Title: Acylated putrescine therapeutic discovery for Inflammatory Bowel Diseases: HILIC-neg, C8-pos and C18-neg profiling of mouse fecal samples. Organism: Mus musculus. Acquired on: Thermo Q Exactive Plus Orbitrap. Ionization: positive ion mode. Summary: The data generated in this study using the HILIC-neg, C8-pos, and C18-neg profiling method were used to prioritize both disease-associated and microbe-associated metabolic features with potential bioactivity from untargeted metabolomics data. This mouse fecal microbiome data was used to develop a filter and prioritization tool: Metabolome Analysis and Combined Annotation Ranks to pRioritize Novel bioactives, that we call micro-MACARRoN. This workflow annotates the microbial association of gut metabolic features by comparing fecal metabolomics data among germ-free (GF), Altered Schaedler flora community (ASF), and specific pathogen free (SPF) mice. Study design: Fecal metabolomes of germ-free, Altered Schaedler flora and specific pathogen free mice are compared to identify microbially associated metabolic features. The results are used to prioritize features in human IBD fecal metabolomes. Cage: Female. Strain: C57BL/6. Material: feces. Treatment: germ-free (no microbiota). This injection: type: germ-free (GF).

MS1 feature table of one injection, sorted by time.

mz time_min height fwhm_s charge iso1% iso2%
666.582 10.67 3.2e5 5 1 45 -
700.658 10.69 7.7e5 4 1 49 -
727.622 10.69 4.7e5 4 1 52 12
722.666 10.69 3.2e5 3 1 54 14
895.737 10.70 1.1e6 5 1 55 18
890.781 10.70 7.0e5 5 1 64 21
738.660 10.71 2.7e5 6 - - -
551.425 10.72 5.4e5 6 1 38 7
913.769 10.74 6.9e5 5 - - -
917.721 10.75 9.1e5 5 1 62 -
912.766 10.75 1.1e6 5 - - -
621.618 10.75 4.0e5 4 1 47 -
656.656 10.75 2.7e5 4 1 40 -
639.629 10.76 1.1e6 4 1 47 13
864.741 10.76 2.7e5 3 1 50 -
826.671 10.77 8.0e5 4 1 58 20
833.584 10.77 5.6e5 4 1 62 25
670.671 10.77 2.2e5 4 - - -
238.067 10.78 4.5e5 136 - - -
614.588 10.78 2.8e5 3 1 44 -
619.544 10.78 2.4e5 4 1 53 -
890.724 10.80 2.7e5 3 1 56 -
895.680 10.80 2.3e5 3 - - -
712.661 10.82 2.5e5 4 1 51 -
921.752 10.83 4.4e5 9 1 74 -
666.648 10.83 2.5e5 5 - - -
687.626 10.83 1.2e6 5 - - -
665.645 10.84 5.4e5 5 - - -
682.671 10.84 2.9e5 5 1 51 13
916.797 10.84 2.7e5 9 1 67 -
787.602 10.85 3.3e5 3 1 56 -
715.600 10.85 4.7e5 8 1 55 -
782.644 10.85 4.6e5 3 1 57 17
397.383 10.86 3.4e5 8 1 32 -
696.687 10.86 2.3e5 5 1 45 -
408.309 10.86 6.4e5 135 - - -
693.594 10.87 3.5e5 4 1 50 15
688.638 10.88 1.2e6 5 1 55 16
766.650 10.88 3.1e5 4 1 61 -
252.046 10.88 2.3e5 109 - - -
888.765 10.88 6.7e5 5 1 68 -
893.720 10.88 6.0e5 5 1 59 -
771.605 10.88 3.1e5 4 1 59 -
645.558 10.89 3.0e5 4 1 48 -
702.655 10.89 2.3e5 4 1 57 -
640.603 10.90 3.7e5 4 1 43 -
840.742 10.90 3.0e5 5 1 65 -
237.075 10.91 1.0e6 135 - - -
361.327 10.91 6.8e5 126 - - -
713.641 10.91 3.8e5 4 1 45 13
278.245 10.91 3.4e5 110 - - -
376.297 10.93 2.2e5 92 - - -
897.752 10.95 2.6e5 5 1 58 20
773.620 10.97 1.1e6 3 1 59 16
789.594 10.97 3.1e5 3 1 58 20
768.665 10.98 1.1e6 3 1 60 18
745.632 10.98 9.8e5 3 1 49 -
914.781 11.00 7.0e5 4 1 66 25
919.737 11.00 5.6e5 4 1 56 -
858.587 11.00 2.7e5 6 - - -
857.584 11.01 4.5e5 6 - - -
425.305 11.02 3.2e5 4 1 27 -
854.681 11.02 4.5e5 4 1 47 25
840.602 11.02 4.3e5 6 - - -
850.671 11.02 2.8e5 6 1 61 -
853.682 11.03 4.7e5 4 - - -
906.754 11.04 5.4e5 3 1 60 19
913.668 11.05 6.1e5 4 1 52 -
766.693 11.08 2.8e5 5 1 45 -
887.689 11.12 4.0e5 3 1 68 27
882.734 11.12 3.5e5 3 1 65 32
667.660 11.14 1.2e6 4 1 52 13
649.649 11.14 4.4e5 4 1 50 -
711.605 11.14 4.4e5 5 1 58 15
684.687 11.14 3.3e5 4 1 49 15
409.383 11.14 3.3e5 6 1 34 -
698.702 11.15 2.8e5 4 - - -
741.616 11.16 2.9e5 5 - - -
710.702 11.19 3.4e5 5 1 47 15
889.668 11.19 2.5e5 4 1 61 29
715.658 11.19 1.0e6 4 1 50 12
906.260 11.19 8.6e5 3 1 81 73
693.676 11.19 4.5e5 5 1 53 14
882.758 11.19 2.3e5 3 1 54 -
306.277 11.21 5.6e5 126 - - -
282.204 11.22 2.4e5 49 - - -
916.794 11.24 2.2e5 5 1 78 26
330.336 11.25 6.9e5 62 - - -
829.707 11.28 2.4e5 4 1 56 22
936.778 11.28 2.9e5 4 1 49 29
630.618 11.30 2.3e5 4 1 54 -
768.707 11.31 1.3e6 5 1 52 19
856.739 11.31 6.9e5 3 1 73 -
687.605 11.31 2.9e5 5 1 54 20
397.382 11.31 2.3e5 4 1 37 -
861.694 11.31 3.6e5 3 1 54 17
849.694 11.32 8.1e5 4 1 62 19
773.663 11.32 5.6e5 5 1 50 16
882.754 11.33 5.4e5 4 1 71 -
887.710 11.34 3.6e5 3 1 64 29
